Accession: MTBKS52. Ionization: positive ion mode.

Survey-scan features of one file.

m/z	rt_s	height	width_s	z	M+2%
100.011	500	8.1e0	3	-	-
139.983	502	1.9e1	4	-	-
156.967	503	1.8e1	7	-	-
149.950	503	8.8e0	4	-	-
228.197	504	1.2e1	4	-	-
172.967	504	1.1e1	4	-	-
182.966	505	1.1e1	5	-	-
142.960	505	8.3e0	6	-	-
112.010	505	3.6e1	4	-	-
102.008	505	1.1e1	4	-	-
117.935	505	9.1e0	5	-	-
100.506	506	2.1e1	5	-	-
228.184	506	1.5e1	4	-	-
159.959	506	1.7e1	7	-	-
143.955	506	1.5e1	9	-	-
303.884	506	1.4e1	5	-	-
199.985	506	8.1e0	7	-	-
186.951	507	4.8e1	5	-	-
265.103	507	2.9e1	2	-	-
141.959	507	4.7e1	14	-	-
171.988	508	1.7e1	8	-	-
117.960	509	9.9e0	6	-	-
115.966	509	2.5e1	5	-	-
130.004	510	1.0e1	11	-	-
115.962	511	1.7e1	8	-	-
157.999	511	1.4e1	4	-	-
157.076	511	1.4e1	5	-	-
169.973	512	2.3e1	11	-	-
112.957	512	2.1e1	5	-	-
112.512	512	1.0e1	6	-	-
100.507	513	2.9e1	4	-	-
241.880	514	1.7e1	6	-	-
149.945	514	1.3e1	5	-	-
143.956	514	1.4e1	10	-	-
141.955	516	4.9e1	6	-	-
114.963	516	9.1e0	4	-	-
145.927	517	2.0e1	4	-	-
157.996	517	1.4e1	8	-	-
159.962	517	1.2e1	8	-	-
265.097	518	3.3e1	12	-	-
110.017	518	2.6e1	4	-	-
153.977	518	8.7e0	6	-	-
111.983	519	2.3e1	3	-	-
243.878	520	8.1e0	5	-	-
140.990	521	1.3e1	4	-	-
176.967	521	8.3e0	4	-	-
100.506	523	2.4e1	15	-	-
139.988	523	2.3e1	4	-	-
111.977	523	2.0e1	4	-	-
100.009	523	8.3e0	4	-	-
112.512	524	1.4e1	7	-	-
115.963	525	1.8e1	8	-	-
141.956	527	4.7e1	26	-	-
112.517	528	1.1e1	6	-	-
145.927	528	1.7e1	10	-	-
157.085	529	1.4e1	4	-	-
186.950	529	5.5e1	7	-	-
112.957	530	2.0e1	3	-	-
113.011	530	1.1e1	5	-	-
111.979	530	2.2e1	4	-	-
303.879	530	1.4e1	4	-	-
169.971	531	1.8e1	6	-	-
156.968	531	1.6e1	4	-	-
111.516	531	1.6e1	41	-	-
171.989	531	1.6e1	10	-	-
139.985	532	2.3e1	9	-	-
156.961	532	1.2e1	5	-	-
114.960	533	1.2e1	5	-	-
100.505	534	2.2e1	6	-	-
157.993	534	1.3e1	7	-	-
169.976	536	1.8e1	4	-	-
130.004	537	9.0e0	5	-	-
143.953	538	2.0e1	6	-	-
100.012	538	8.1e0	3	-	-
139.980	539	1.6e1	5	-	-
113.960	539	6.2e1	6	-	-
433.229	539	5.0e1	3	-	-
112.947	539	1.0e1	6	-	-
466.211	540	5.2e1	11	-	-
405.207	540	2.5e1	6	-	-
128.948	540	5.7e1	12	-	-
281.100	540	1.9e1	5	-	-
281.092	541	2.3e1	5	-	-
111.980	541	2.7e1	16	-	-
369.164	541	2.3e1	6	-	-
433.234	542	4.2e1	7	-	-
404.200	542	6.8e1	12	-	-
425.130	542	3.4e1	6	-	-
467.212	542	1.7e1	6	-	-
130.965	543	5.8e1	6	-	-
389.181	543	3.3e1	6	-	-
487.089	543	2.2e1	3	-	-
169.973	543	2.2e1	11	-	-
323.029	544	8.2e0	2	-	-
790.358	544	2.7e1	8	-	-
112.957	544	1.6e1	10	-	-
122.064	544	9.1e0	3	-	-
121.063	545	5.0e1	20	-	-
100.506	545	2.4e1	33	-	-
139.984	545	2.0e1	8	-	-
156.964	545	1.5e1	3	-	-
137.981	545	1.4e1	6	-	-
419.216	546	4.7e1	5	-	-
426.125	546	1.3e1	3	-	-
487.106	546	1.7e1	6	-	-
258.880	546	1.3e1	4	-	-
267.120	547	4.6e1	6	-	-
796.310	547	2.0e1	3	-	-
419.221	547	6.0e1	17	-	-
433.236	547	4.3e1	5	-	-
110.015	547	3.0e1	40	-	-
105.068	548	6.0e1	6	1	-
791.392	548	1.2e1	5	-	-
410.156	548	6.8e1	5	1	-
147.068	549	1.1e1	5	-	-
267.115	549	3.7e1	10	-	-
145.925	549	2.0e1	4	-	-
154.981	549	1.8e1	4	-	-
141.953	550	4.4e1	7	-	-
795.336	550	3.1e1	4	-	-
389.176	551	3.4e1	5	-	-
171.984	551	1.3e1	5	-	-
466.215	552	3.6e1	8	-	-
182.979	552	1.2e1	4	-	-
410.163	553	6.3e1	3	-	-
114.076	553	1.0e1	5	-	-
404.206	553	4.5e1	9	-	-
425.134	553	2.5e1	5	-	-
111.519	553	1.7e1	8	-	-
489.082	554	1.1e1	11	-	-
130.004	555	9.1e0	5	-	-
410.153	555	5.3e1	7	-	-
419.212	555	5.1e1	5	-	-
425.127	555	2.2e1	5	-	-
474.234	555	9.1e0	4	-	-
486.089	556	2.7e1	8	-	-
420.225	556	1.5e1	7	-	-
366.031	557	1.3e1	4	-	-
105.067	557	6.3e1	8	-	-
186.954	557	4.8e1	6	-	-
112.958	559	2.6e1	4	-	-
113.017	559	8.3e0	8	-	-
141.959	559	5.0e1	9	-	-
258.875	559	1.4e1	7	-	-
126.951	559	1.0e1	7	-	-
258.883	560	1.2e1	5	-	-
128.949	560	6.1e1	27	-	-
101.072	560	1.3e1	7	-	-
141.955	561	3.9e1	6	-	-
169.969	562	2.1e1	4	-	-
157.997	562	1.4e1	15	-	-
140.997	563	9.9e0	7	-	-
111.983	564	3.1e1	6	-	-
142.964	564	9.1e0	8	-	-
186.950	565	5.1e1	9	-	-
157.084	565	1.3e1	4	-	-
186.955	565	6.1e1	20	-	-
145.925	565	1.6e1	15	-	-
126.955	566	1.4e1	4	-	-
159.961	567	1.2e1	4	-	-
165.985	567	8.6e0	7	-	-
139.980	567	2.6e1	5	-	-
100.013	567	9.1e0	6	-	-
110.014	568	2.5e1	7	-	-
114.963	568	1.3e1	3	-	-
130.962	569	4.9e1	10	-	-
143.063	569	9.1e0	4	-	-
141.960	571	4.5e1	11	-	-
169.971	571	1.4e1	2	-	-
100.010	572	9.1e0	3	-	-
112.961	572	1.5e1	3	-	-
387.160	572	1.0e1	5	-	-
236.927	573	1.0e1	4	-	-
128.951	574	5.1e1	9	-	-
111.981	574	2.5e1	10	-	-
182.975	574	1.9e1	12	-	-
140.990	575	1.1e1	5	-	-
100.007	576	9.1e0	5	-	-
142.961	576	8.3e0	8	-	-
112.955	576	1.5e1	3	-	-
157.085	576	1.4e1	7	-	-
113.012	576	1.0e1	15	-	-
126.961	576	8.3e0	5	-	-
112.013	577	5.8e1	85	-	-
171.986	577	1.2e1	9	-	-
156.985	577	9.0e0	5	-	-
115.964	578	2.2e1	4	-	-
157.993	578	1.7e1	3	-	-
176.958	579	8.1e0	6	-	-
141.956	580	4.5e1	11	-	-
241.883	581	1.8e1	3	-	-
111.517	582	1.8e1	31	-	-
142.992	582	8.5e0	3	-	-
258.877	583	1.5e1	4	-	-
101.070	583	8.1e0	3	-	-
128.949	585	5.9e1	8	-	-
115.961	586	2.5e1	8	-	-
100.506	586	2.7e1	16	-	-
139.987	587	2.4e1	5	-	-
165.984	587	1.1e1	4	-	-
145.953	587	1.3e1	5	-	-
111.980	588	2.4e1	11	-	-
114.965	588	1.2e1	9	-	-
171.988	588	1.1e1	10	-	-
100.003	588	8.4e0	9	-	-
126.957	589	1.1e1	4	-	-
112.957	589	1.5e1	10	-	-
115.959	591	1.8e1	4	-	-
112.513	591	1.1e1	13	-	-
143.956	591	2.1e1	4	-	-
157.998	592	1.6e1	8	-	-
128.948	592	5.1e1	8	-	-
141.956	592	4.8e1	13	-	-
115.965	593	2.3e1	5	-	-
112.948	593	1.4e1	5	-	-
139.982	594	2.8e1	7	-	-
114.970	594	9.1e0	3	-	-
157.076	594	1.0e1	5	-	-
169.978	595	2.1e1	13	-	-
130.964	595	5.0e1	50	-	-
112.514	595	1.7e1	4	-	-
140.960	596	9.3e0	4	-	-
143.068	596	9.1e0	10	-	-
110.015	596	3.6e1	22	-	-
112.953	597	1.5e1	5	-	-
159.962	597	1.6e1	14	-	-
460.262	597	1.1e1	4	-	-
157.080	598	1.5e1	4	-	-
141.958	598	5.7e1	13	-	-
186.954	598	5.6e1	33	-	-
157.990	599	9.3e0	4	-	-
100.005	599	9.1e0	4	-	-
139.985	599	3.0e1	14	-	-
446.246	600	1.5e1	5	-	-
437.180	600	9.1e0	4	-	-
111.980	600	3.1e1	5	-	-
111.515	601	2.0e1	14	-	-
158.001	602	1.4e1	7	-	-
115.964	602	2.5e1	13	-	-
130.005	602	9.1e0	8	-	-
140.954	603	8.4e0	3	-	-
138.976	603	8.1e0	4	-	-
243.877	604	9.1e0	6	-	-
101.066	604	8.4e0	5	-	-
128.949	604	5.0e1	11	-	-
187.949	604	1.1e1	3	-	-
460.255	605	1.3e1	3	-	-
140.991	605	1.7e1	6	-	-
460.255	606	1.3e1	3	-	-
157.077	606	1.3e1	4	-	-
165.983	607	1.4e1	13	-	-
112.512	607	1.1e1	6	-	-
110.015	608	3.0e1	18	-	-
113.012	608	1.5e1	11	-	-
115.960	608	1.9e1	4	-	-
117.957	609	1.3e1	4	-	-
141.956	609	5.5e1	8	-	-
700.346	610	1.4e1	3	-	-
100.006	610	1.0e1	6	-	-
112.517	610	1.1e1	6	-	-
145.922	610	1.0e1	4	-	-
158.000	611	1.3e1	3	-	-
182.976	612	1.5e1	6	-	-
184.980	612	2.1e1	4	-	-
100.506	613	2.9e1	23	-	-
157.080	613	1.4e1	7	-	-
128.948	615	4.4e1	13	-	-
111.977	615	2.4e1	7	-	-
112.955	615	1.4e1	5	-	-
335.244	616	1.1e1	4	-	-
258.884	617	1.1e1	3	-	-
143.069	617	8.7e0	6	-	-
113.015	618	1.4e1	3	-	-
143.956	620	2.2e1	6	-	-
156.959	620	9.1e0	6	-	-
114.969	620	9.1e0	3	-	-
141.960	620	4.8e1	7	-	-
337.229	620	2.3e1	5	-	-
111.516	620	2.0e1	10	-	-
117.955	621	1.1e1	4	-	-
111.981	621	2.1e1	8	-	-
157.996	621	1.5e1	6	-	-
113.011	622	1.3e1	4	-	-
130.007	622	1.2e1	6	-	-
236.935	622	9.1e0	4	-	-
154.983	622	1.6e1	5	-	-
141.956	623	4.3e1	7	-	-
184.979	623	2.2e1	7	-	-
140.991	623	1.7e1	5	-	-
110.017	623	2.7e1	8	-	-
159.972	624	1.8e1	4	-	-
112.954	624	1.8e1	4	-	-
139.985	624	3.0e1	11	-	-
699.344	625	3.3e1	3	-	-
139.982	625	3.2e1	7	-	-
117.962	625	1.3e1	4	-	-
258.886	626	1.8e1	8	-	-
169.976	626	1.4e1	5	-	-
186.956	627	5.7e1	5	-	-
141.953	627	4.2e1	5	-	-
337.221	627	1.8e1	3	-	-
700.342	627	1.5e1	4	-	-
353.260	629	3.8e1	10	-	-
335.239	629	1.2e1	6	-	-
113.012	630	1.4e1	5	-	-
157.080	630	1.3e1	10	-	-
110.015	630	3.3e1	7	-	-
730.274	630	1.7e1	4	-	-
114.971	630	1.2e1	5	-	-
468.283	630	1.0e1	3	-	-
128.949	631	4.5e1	59	-	-
241.883	631	2.1e1	10	-	-
730.286	631	1.9e1	4	-	-
261.216	631	1.0e1	7	-	-
367.144	631	9.1e0	5	-	-
699.336	631	4.4e1	10	-	-
701.348	631	1.3e1	5	-	-
154.982	632	1.9e1	4	-	-
117.957	633	1.0e1	7	-	-
130.961	634	3.3e1	7	-	-
143.956	634	3.1e1	11	-	-
110.017	634	3.0e1	6	-	-
476.273	634	4.7e1	5	-	-
140.995	635	1.0e1	5	-	-
140.968	635	8.9e0	6	-	-
125.965	636	9.1e0	5	-	-
519.323	636	5.0e1	12	-	-
157.075	636	1.7e1	4	-	-
113.014	636	1.3e1	4	-	-
114.968	637	1.3e1	5	-	-
141.957	637	4.7e1	10	-	-
520.277	637	2.4e1	4	-	-
112.515	637	1.1e1	4	-	-
100.008	638	1.2e1	15	-	-
111.983	639	1.6e1	4	-	-
169.978	639	1.5e1	5	-	-
186.958	640	4.8e1	8	-	-
117.955	640	1.5e1	4	-	-
130.967	641	3.4e1	4	-	-
143.954	642	2.8e1	4	-	-
241.877	642	1.8e1	6	-	-
172.976	642	1.0e1	2	-	-
141.960	643	5.0e1	6	-	-
354.274	643	8.1e0	4	-	-
184.983	644	2.6e1	4	-	-
157.997	644	1.0e1	5	-	-
139.985	645	3.5e1	17	-	-
186.956	646	4.5e1	3	-	-
184.980	646	2.1e1	8	-	-
110.514	646	9.0e0	4	-	-
145.917	646	9.1e0	3	-	-
114.967	646	9.1e0	5	-	-
111.978	647	1.7e1	5	-	-
165.985	647	1.6e1	4	-	-
130.965	647	3.4e1	6	-	-
112.954	649	1.2e1	3	-	-
114.964	649	1.0e1	2	-	-
110.015	649	3.9e1	129	-	-
140.992	649	1.6e1	12	-	-
100.011	650	1.0e1	8	-	-
143.956	651	2.7e1	10	-	-
277.208	652	1.4e1	4	-	-
101.069	652	1.1e1	7	-	-
154.987	653	1.6e1	7	-	-
130.010	653	9.1e0	4	-	-
143.063	653	1.4e1	5	-	-
112.956	653	1.3e1	5	-	-
141.960	654	5.1e1	6	-	-
303.877	655	9.1e0	6	-	-
115.963	656	2.4e1	5	-	-
519.317	656	2.4e1	3	-	-
112.512	656	1.4e1	6	-	-
100.009	656	1.2e1	4	-	-
186.954	656	3.8e1	6	-	-
111.517	660	2.4e1	15	-	-
277.208	660	1.7e1	4	-	-
154.985	660	2.0e1	4	-	-
159.967	660	1.1e1	3	-	-
128.946	661	4.1e1	6	-	-
102.030	661	9.1e0	4	-	-
156.982	661	1.1e1	3	-	-
139.988	662	3.4e1	6	-	-
115.961	662	2.1e1	5	-	-
487.232	662	1.0e1	4	-	-
111.982	662	1.8e1	4	-	-
169.977	662	1.2e1	7	-	-
143.961	664	2.8e1	5	-	-
117.956	664	1.2e1	14	-	-
186.956	665	4.2e1	5	-	-
159.962	665	1.1e1	5	-	-
333.237	665	5.0e1	8	-	-
143.955	666	2.4e1	8	-	-
141.957	666	5.3e1	24	-	-
171.982	667	1.1e1	4	-	-
157.081	667	1.5e1	6	-	-
140.987	668	2.0e1	3	-	-
113.011	669	2.0e1	10	-	-
112.962	669	9.8e0	5	-	-
478.287	669	6.5e1	11	-	-
115.965	669	2.5e1	9	-	-
